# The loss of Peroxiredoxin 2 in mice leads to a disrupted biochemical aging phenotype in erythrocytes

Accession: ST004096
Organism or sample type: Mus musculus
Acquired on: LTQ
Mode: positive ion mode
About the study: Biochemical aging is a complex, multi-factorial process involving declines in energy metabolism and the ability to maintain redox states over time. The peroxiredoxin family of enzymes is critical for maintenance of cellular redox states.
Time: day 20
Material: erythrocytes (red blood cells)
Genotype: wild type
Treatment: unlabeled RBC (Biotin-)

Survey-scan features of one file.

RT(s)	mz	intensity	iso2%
312	474.5	1.4e4	-
312	631.3	1.2e4	-
312	190.1	1.1e4	-
312	776.4	4.3e4	-
312	562.2	2.8e4	-
312	643.4	2.5e4	-
312	736.1	2.0e4	-
312	772.3	2.0e4	-
312	537.3	2.0e4	-
312	689.9	1.9e4	-
312	724.8	1.8e4	-
312	256.5	1.5e4	-
313	612.2	4.8e4	-
313	503.3	4.5e4	-
313	577.4	2.5e4	-
313	209.1	2.5e4	-
313	666.4	2.4e4	-
313	771.3	2.4e4	-
313	457.7	2.2e4	-
313	770.3	2.2e4	-
313	320.2	4.7e4	-
313	235.2	3.9e4	-
313	679.5	2.8e4	-
313	800.5	2.7e4	-
313	237.3	2.5e4	-
313	822.4	2.2e4	-
313	471.7	2.1e4	-
313	462.3	1.2e4	-
313	685.3	1.1e4	-
313	113.3	9.4e3	-
313	636.2	9.0e3	-
313	630.2	8.5e3	-
313	790.4	4.5e4	-
313	808.4	4.1e4	-
313	393.4	3.6e4	-
313	674.4	3.4e4	-
313	312.9	2.1e4	-
313	605.5	1.5e4	-
313	525.1	1.3e4	-
313	552.5	1.2e4	-
